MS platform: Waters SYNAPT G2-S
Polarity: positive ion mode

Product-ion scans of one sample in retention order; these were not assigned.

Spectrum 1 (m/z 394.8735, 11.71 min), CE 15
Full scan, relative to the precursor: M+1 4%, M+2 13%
357.147;1.00
383.656;0.92
355.380;0.72
257.080;0.70
134.100;0.66
335.131;0.66
347.209;0.64
193.182;0.60
353.139;0.60
199.169;0.53
351.149;0.51
157.948;0.49
226.986;0.49
249.156;0.49
199.061;0.47
138.925;0.45
144.171;0.45
324.169;0.45
356.155;0.40
281.113;0.38
195.056;0.36
308.230;0.36
385.274;0.36
187.242;0.30
339.707;0.30

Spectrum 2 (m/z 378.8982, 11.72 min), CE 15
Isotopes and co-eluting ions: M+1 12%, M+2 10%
223.095;1.00
184.888;0.83
125.095;0.61
336.151;0.55
317.170;0.53
186.949;0.47
249.277;0.44
241.069;0.42
294.199;0.39

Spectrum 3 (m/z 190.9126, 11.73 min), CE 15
137.096;1.00
149.118;0.70
117.056;0.62
132.081;0.62
136.138;0.55
150.106;0.52
135.043;0.45
138.069;0.43
117.068;0.35
153.076;0.35
165.086;0.35

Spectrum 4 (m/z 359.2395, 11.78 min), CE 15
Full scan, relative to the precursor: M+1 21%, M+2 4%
359.239;1.00
286.327;0.12
150.189;0.12
338.274;0.10
263.019;0.10
323.359;0.10
224.029;0.10
316.094;0.10
241.167;0.09
319.311;0.09
343.179;0.09
211.949;0.09
280.988;0.08
241.745;0.07
204.205;0.07
268.298;0.06
193.173;0.05
251.786;0.05
118.845;0.04
248.107;0.04

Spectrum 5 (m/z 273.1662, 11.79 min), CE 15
273.168;1.00
159.092;0.45
256.968;0.45
176.062;0.38
255.135;0.36
149.120;0.33
173.093;0.27
247.871;0.26
109.075;0.24
213.143;0.22
180.081;0.21
216.146;0.21
239.753;0.21
229.162;0.20
181.086;0.17
214.124;0.17
120.054;0.16
164.105;0.16

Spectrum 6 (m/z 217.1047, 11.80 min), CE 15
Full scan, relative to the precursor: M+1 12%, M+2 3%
190.118;1.00
159.089;0.81
148.115;0.79
146.095;0.62
190.148;0.60
124.101;0.49
186.113;0.43
135.103;0.41
147.109;0.41
158.060;0.38

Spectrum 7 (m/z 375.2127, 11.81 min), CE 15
208.146;1.00
209.131;0.83
337.175;0.62
293.186;0.48
174.052;0.43
275.170;0.33

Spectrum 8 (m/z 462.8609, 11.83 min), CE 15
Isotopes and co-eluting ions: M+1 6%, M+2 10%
109.953;1.00
289.824;0.69
155.055;0.60
333.827;0.57
175.893;0.50
207.974;0.49
194.888;0.45
226.778;0.44
278.981;0.44
418.051;0.44
236.009;0.43
303.853;0.39
377.240;0.38
389.478;0.38
399.207;0.37
208.762;0.36
226.127;0.36
355.780;0.36
365.811;0.36
325.187;0.35
257.101;0.34
302.330;0.34
415.265;0.33
319.919;0.32
353.787;0.32
106.948;0.31
227.165;0.31
248.172;0.30

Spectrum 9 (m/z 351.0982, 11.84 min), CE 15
302.905;1.00
269.886;0.90
334.370;0.90
295.154;0.88
322.090;0.81
333.292;0.56
159.086;0.50
183.086;0.50
116.027;0.46
248.040;0.42
290.770;0.40
275.197;0.35
307.867;0.35
312.355;0.31

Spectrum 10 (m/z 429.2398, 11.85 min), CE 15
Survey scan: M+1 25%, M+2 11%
354.183;1.00
309.274;0.77
384.270;0.62
274.067;0.43
422.914;0.43
327.227;0.42
327.334;0.38
164.042;0.37
411.180;0.37
283.263;0.33
181.092;0.32
313.159;0.30
311.294;0.27
271.203;0.25
399.183;0.25
208.043;0.23

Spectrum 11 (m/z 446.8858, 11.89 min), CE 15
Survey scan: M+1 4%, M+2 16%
246.067;1.00
339.106;0.77
319.951;0.71
324.917;0.68
179.910;0.67
241.982;0.62
424.282;0.62
443.351;0.61
435.231;0.59
392.947;0.53
226.793;0.52
296.177;0.50
342.096;0.50
229.248;0.48
250.927;0.48
370.165;0.47
409.307;0.47
260.808;0.45
287.926;0.45
340.735;0.45
405.971;0.45
101.025;0.44
251.875;0.44
264.041;0.44
289.794;0.44
198.051;0.42
208.992;0.42
441.201;0.42

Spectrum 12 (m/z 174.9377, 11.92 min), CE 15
150.081;1.00
118.066;0.63
147.078;0.52
136.074;0.49
137.096;0.46
162.080;0.44
135.094;0.38
106.064;0.35
110.083;0.27
113.925;0.27
141.069;0.27
144.083;0.27
137.083;0.21
117.060;0.20

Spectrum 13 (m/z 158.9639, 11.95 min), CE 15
121.075;1.00
144.076;0.79

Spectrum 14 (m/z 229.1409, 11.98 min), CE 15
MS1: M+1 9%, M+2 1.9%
162.098;1.00
161.094;0.74
199.118;0.58
142.815;0.55
156.057;0.55
170.093;0.47
173.109;0.47
171.094;0.45
190.106;0.45
146.072;0.45
130.061;0.40
204.148;0.38
208.032;0.38
115.054;0.36
199.124;0.35
133.074;0.34
159.095;0.34
189.801;0.34
102.049;0.32
149.096;0.32
229.144;0.30

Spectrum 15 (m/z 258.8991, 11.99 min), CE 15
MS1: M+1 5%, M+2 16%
243.943;1.00
178.107;0.95
137.061;0.93
108.082;0.78
162.102;0.66
190.160;0.66
170.070;0.56
162.091;0.54
244.149;0.51
151.077;0.49
231.175;0.49
188.120;0.46
245.085;0.44
242.150;0.39
154.066;0.37
159.104;0.37
117.067;0.34
216.105;0.34

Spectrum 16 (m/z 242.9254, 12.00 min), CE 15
142.076;1.00
158.096;0.73
168.111;0.52
148.089;0.48
227.119;0.45
191.099;0.25
203.102;0.21

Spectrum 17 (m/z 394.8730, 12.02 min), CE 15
339.084;1.00
320.798;0.98
349.671;0.96
236.099;0.80
310.206;0.78
384.445;0.78
184.959;0.75
302.753;0.75
371.206;0.75
356.258;0.73
315.736;0.71
325.279;0.71
318.747;0.65
284.351;0.64
144.038;0.62
230.219;0.62
278.084;0.60
347.705;0.60
126.827;0.58
254.253;0.58
158.907;0.56
183.866;0.56
224.891;0.56
371.060;0.56
184.211;0.55
259.875;0.55
340.123;0.55
332.739;0.53

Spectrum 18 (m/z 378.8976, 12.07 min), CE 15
107.060;1.00
319.099;0.98
174.994;0.67
312.086;0.62
255.057;0.57
341.185;0.33

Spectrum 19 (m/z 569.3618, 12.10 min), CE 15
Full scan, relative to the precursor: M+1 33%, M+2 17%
569.364;1.00
378.784;0.10
517.229;0.10
113.945;0.09
473.845;0.09
224.872;0.09
406.972;0.08
303.068;0.08
209.884;0.08
334.130;0.07
430.190;0.07
419.813;0.07
389.711;0.07
524.333;0.07
352.788;0.06
372.681;0.06
462.044;0.06
200.000;0.06
320.722;0.06
352.711;0.06
465.990;0.06
503.832;0.06
476.331;0.06
486.436;0.06
343.197;0.06
254.996;0.06
355.077;0.06
536.722;0.06

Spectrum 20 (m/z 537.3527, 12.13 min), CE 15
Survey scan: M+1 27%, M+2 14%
283.044;1.00
493.881;0.94
416.039;0.79
213.860;0.73
389.462;0.68
391.150;0.61
515.086;0.61
302.038;0.58
346.968;0.58
321.062;0.56
339.967;0.53
150.053;0.50
139.915;0.48
521.194;0.48
147.069;0.43
326.968;0.43
112.896;0.38
114.895;0.38
283.051;0.19

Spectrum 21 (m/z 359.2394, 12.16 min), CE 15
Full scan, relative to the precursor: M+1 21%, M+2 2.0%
359.241;1.00
225.947;0.17
259.061;0.12
345.243;0.12
281.927;0.12
125.828;0.12
118.885;0.11
250.888;0.11
228.950;0.10
268.298;0.10
291.217;0.10
170.880;0.10
339.038;0.10
188.113;0.09
288.274;0.09
305.806;0.09
133.129;0.09
204.822;0.09
164.878;0.09
183.920;0.09
316.780;0.09
217.107;0.08
230.896;0.08
290.121;0.08
296.890;0.08
196.894;0.08
265.175;0.08
266.818;0.08

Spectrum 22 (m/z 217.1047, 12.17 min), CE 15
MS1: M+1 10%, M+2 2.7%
175.096;1.00
144.080;0.86
106.029;0.59
201.981;0.51
217.107;0.47
188.125;0.44
147.106;0.41
148.086;0.38
176.088;0.37
203.131;0.34
126.829;0.33
148.091;0.30
142.874;0.29
146.081;0.25
189.047;0.25
200.781;0.25

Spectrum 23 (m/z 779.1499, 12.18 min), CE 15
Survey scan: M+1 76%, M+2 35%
779.146;1.00
506.846;0.25
721.954;0.21
717.910;0.20
581.497;0.17
476.375;0.15
495.533;0.15
205.848;0.15
367.889;0.15
705.479;0.15
334.778;0.14
510.135;0.13
428.777;0.12
516.386;0.11
571.350;0.11
112.051;0.10
548.706;0.10
579.822;0.10
659.793;0.10
549.336;0.09
685.724;0.09
200.842;0.09
581.624;0.09
623.988;0.09
733.635;0.09
211.969;0.08
495.565;0.08
267.955;0.08

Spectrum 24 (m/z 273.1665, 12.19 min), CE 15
214.109;1.00
217.110;0.88
227.956;0.78
136.051;0.75
135.098;0.72
207.114;0.72
223.133;0.56
150.078;0.47
247.785;0.47
155.087;0.44

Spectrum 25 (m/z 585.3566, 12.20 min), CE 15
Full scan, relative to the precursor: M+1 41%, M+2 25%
354.681;1.00
242.926;0.87
575.714;0.69
547.289;0.60
452.957;0.58
232.895;0.56
439.233;0.56
413.181;0.47
585.350;0.42
543.354;0.42
232.808;0.40
278.321;0.36
306.777;0.36
114.012;0.33
291.073;0.33
250.179;0.31

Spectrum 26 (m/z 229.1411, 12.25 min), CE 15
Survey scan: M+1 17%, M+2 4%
174.130;1.00
176.221;0.55
172.100;0.42
137.096;0.42
149.106;0.39
213.091;0.36
160.086;0.35
173.081;0.35
149.082;0.30
199.121;0.29
151.107;0.28
186.098;0.28
195.109;0.28
188.128;0.26
156.055;0.23
106.064;0.22
162.130;0.22
146.073;0.20
182.008;0.20
199.875;0.20
215.088;0.20

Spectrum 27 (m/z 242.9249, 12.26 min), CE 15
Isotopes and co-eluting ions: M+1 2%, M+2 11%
190.134;1.00
146.098;0.96
163.949;0.91
187.122;0.76
226.105;0.74
174.087;0.70
187.101;0.61
188.143;0.59
187.096;0.53
147.074;0.52
124.085;0.48
201.115;0.48
174.171;0.41
130.065;0.35
148.088;0.33
202.135;0.33
174.102;0.30

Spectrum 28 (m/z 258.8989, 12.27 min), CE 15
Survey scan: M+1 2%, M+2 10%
216.164;1.00
153.101;0.91
178.116;0.86
175.094;0.82
134.059;0.80
230.132;0.77
135.102;0.73
136.102;0.68
146.077;0.65
200.103;0.57
231.129;0.57
136.072;0.55
131.061;0.45
165.068;0.45
122.060;0.41
243.166;0.39
150.106;0.36
213.115;0.36
129.033;0.32

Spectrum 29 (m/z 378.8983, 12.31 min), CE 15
146.889;1.00
338.379;0.86
221.033;0.73
295.781;0.70
311.122;0.70
206.758;0.65
324.651;0.65
330.067;0.65
253.017;0.62
344.326;0.62
359.125;0.57
338.278;0.51
270.830;0.49
187.220;0.46
295.858;0.46
341.055;0.46
350.700;0.46
108.959;0.43
252.885;0.43
210.836;0.41
341.020;0.41
364.808;0.38

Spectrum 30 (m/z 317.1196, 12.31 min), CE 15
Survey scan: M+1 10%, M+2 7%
317.122;1.00
305.181;0.97
259.163;0.87
120.074;0.79
155.082;0.68
106.066;0.63
202.134;0.63
121.087;0.58
240.018;0.52
203.050;0.47
282.144;0.47
231.124;0.45
247.893;0.39

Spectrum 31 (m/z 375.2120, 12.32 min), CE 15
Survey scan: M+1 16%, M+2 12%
182.101;1.00
346.309;0.66
219.120;0.54
272.113;0.54
134.096;0.51
125.965;0.46
306.168;0.46
318.360;0.43

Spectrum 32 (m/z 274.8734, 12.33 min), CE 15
201.046;1.00
173.129;0.36
152.114;0.29
219.148;0.20
177.008;0.18
257.143;0.18
188.088;0.17
237.084;0.15
183.031;0.12
267.225;0.12
260.164;0.11
198.091;0.11
259.128;0.10
261.101;0.10
153.067;0.10
202.123;0.10
219.051;0.09
147.873;0.09
186.103;0.09
128.062;0.08
148.085;0.08
159.102;0.08
175.111;0.08
172.087;0.07

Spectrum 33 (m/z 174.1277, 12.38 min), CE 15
143.072;1.00
107.063;0.84
134.072;0.54
120.081;0.48
158.082;0.48
136.111;0.44
131.070;0.38
146.071;0.38

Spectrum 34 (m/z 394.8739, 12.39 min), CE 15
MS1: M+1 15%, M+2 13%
213.110;1.00
122.927;0.93
167.789;0.76
294.318;0.72
172.116;0.69
146.096;0.66
357.145;0.66
287.188;0.55

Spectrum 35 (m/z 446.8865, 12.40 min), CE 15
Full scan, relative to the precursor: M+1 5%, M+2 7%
122.926;1.00
283.737;0.71
241.061;0.67
174.938;0.59
235.964;0.57
133.062;0.50
175.010;0.45
174.886;0.45
178.992;0.40
384.280;0.40
174.944;0.22

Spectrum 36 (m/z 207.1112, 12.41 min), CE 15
119.069;1.00
190.100;1.00
165.102;0.96
163.125;0.87
194.101;0.87
136.019;0.67
123.057;0.60
165.088;0.51
191.071;0.51
161.105;0.47
109.075;0.42
135.104;0.42
107.075;0.40
146.094;0.40
150.098;0.38
132.062;0.36
147.101;0.36
145.181;0.33

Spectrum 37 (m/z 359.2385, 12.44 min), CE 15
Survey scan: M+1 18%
359.234;1.00
274.104;0.18
355.876;0.16
308.140;0.11
326.970;0.11
174.987;0.10
245.097;0.09
256.812;0.09
272.250;0.07
198.154;0.06
205.106;0.06

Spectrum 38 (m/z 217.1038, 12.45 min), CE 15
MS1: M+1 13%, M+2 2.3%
174.070;1.00
217.105;0.66
160.091;0.51
178.138;0.50
174.107;0.46
150.036;0.45
162.098;0.43
146.082;0.35
133.074;0.34
158.093;0.32
180.137;0.30
209.978;0.27

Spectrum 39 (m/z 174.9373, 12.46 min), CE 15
148.113;1.00
136.101;0.96
118.064;0.87
142.069;0.67
134.071;0.64
162.084;0.49
159.083;0.47
109.075;0.47
143.978;0.42
144.078;0.40
162.130;0.40
133.078;0.36
164.040;0.36
109.090;0.33
136.023;0.33
158.075;0.33
135.013;0.31

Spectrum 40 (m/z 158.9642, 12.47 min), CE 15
143.073;1.00
147.085;0.33
118.064;0.27
147.080;0.23

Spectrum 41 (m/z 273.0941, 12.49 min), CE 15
197.969;1.00
254.973;0.87
180.028;0.84
138.826;0.75
257.849;0.69
243.239;0.64
212.259;0.60
176.131;0.55
249.819;0.53
219.221;0.51
190.159;0.49
208.073;0.49
129.037;0.47
157.154;0.47
216.148;0.47
263.912;0.47
195.992;0.45
120.152;0.42
211.200;0.42
156.077;0.40
163.063;0.40
209.827;0.40
237.104;0.40
204.807;0.36
262.912;0.36
133.938;0.35
156.057;0.35
161.989;0.35

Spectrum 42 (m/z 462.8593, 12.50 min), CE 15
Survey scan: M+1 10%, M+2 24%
122.925;1.00
281.263;0.79
216.843;0.72
297.680;0.72
384.951;0.58
242.968;0.57
407.212;0.57
454.158;0.49
270.977;0.39
282.129;0.35
178.962;0.34
402.249;0.34
294.805;0.32
271.029;0.32
129.125;0.28
265.015;0.28
169.835;0.26
359.064;0.26
334.097;0.25
389.067;0.25
400.929;0.25
432.984;0.25
444.229;0.25

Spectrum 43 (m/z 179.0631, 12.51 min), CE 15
139.087;1.00
136.023;0.98
123.091;0.82
134.073;0.53
136.085;0.39
136.075;0.32
163.120;0.32
164.042;0.32
137.108;0.29
179.067;0.29
135.017;0.26
123.067;0.26

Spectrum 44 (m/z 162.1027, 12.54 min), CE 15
123.091;1.00
120.065;0.84
124.087;0.84
150.023;0.82
146.071;0.75
107.062;0.70
121.089;0.68
131.077;0.66
137.057;0.50
150.028;0.48
106.065;0.48
119.061;0.48
148.089;0.48
162.103;0.45
123.011;0.39
122.086;0.32

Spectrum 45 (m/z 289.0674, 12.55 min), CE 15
121.911;1.00
146.095;1.00
181.043;1.00
203.959;0.88
106.065;0.84
151.122;0.84
109.988;0.77
168.967;0.74
152.130;0.58
134.980;0.42
145.010;0.37
111.100;0.35
269.052;0.35
251.045;0.33

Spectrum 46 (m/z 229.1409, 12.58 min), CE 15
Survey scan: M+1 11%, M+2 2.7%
229.144;1.00
133.077;0.29
224.133;0.28
160.111;0.25
123.091;0.23
160.083;0.23
162.090;0.18
129.153;0.17
160.097;0.17
187.098;0.17
148.089;0.17
189.111;0.17
173.086;0.16
190.118;0.16
147.109;0.14
150.118;0.14
188.118;0.13
173.095;0.12
196.105;0.12
201.076;0.12
214.095;0.11

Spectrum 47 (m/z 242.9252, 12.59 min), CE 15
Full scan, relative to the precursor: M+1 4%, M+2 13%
124.088;1.00
189.068;0.98
132.085;0.95
176.143;0.50
172.062;0.46
201.118;0.46
147.082;0.45
166.072;0.45
159.117;0.43
120.112;0.41
139.055;0.38
161.108;0.38
203.151;0.36
129.099;0.36
190.088;0.34
175.099;0.32
137.096;0.32
136.099;0.27
143.073;0.27
186.128;0.25

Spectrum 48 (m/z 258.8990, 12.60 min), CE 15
149.045;1.00
189.137;0.67
122.073;0.47
147.083;0.45
121.092;0.43
137.083;0.37
214.122;0.37
201.137;0.33
189.091;0.32
215.163;0.28
214.108;0.27
145.075;0.25
142.053;0.23
230.114;0.23

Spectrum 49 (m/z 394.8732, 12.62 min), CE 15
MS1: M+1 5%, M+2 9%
370.720;1.00
253.272;0.81
300.147;0.77
373.942;0.71
235.253;0.67
365.448;0.67
177.835;0.62
300.047;0.61
250.135;0.58
380.245;0.57
195.184;0.54
297.087;0.54
356.208;0.52
226.743;0.49
259.900;0.49
300.311;0.49
306.741;0.49
287.862;0.48
345.357;0.48
202.132;0.46
266.116;0.45
300.203;0.45
221.170;0.43
225.996;0.43
315.846;0.43
168.825;0.42
173.203;0.41
215.152;0.41

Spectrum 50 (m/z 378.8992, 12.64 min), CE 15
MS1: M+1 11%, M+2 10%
343.852;1.00
239.734;0.63
114.094;0.55
339.740;0.54
363.222;0.49
157.101;0.44
282.706;0.44
104.070;0.41
193.043;0.41
158.032;0.39
175.895;0.39
201.041;0.37

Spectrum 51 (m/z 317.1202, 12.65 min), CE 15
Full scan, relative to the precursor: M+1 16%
317.120;1.00
176.061;0.49
152.051;0.29
180.082;0.28
235.043;0.28
203.131;0.17
151.123;0.16
261.200;0.15
261.145;0.14
133.075;0.13
286.039;0.11
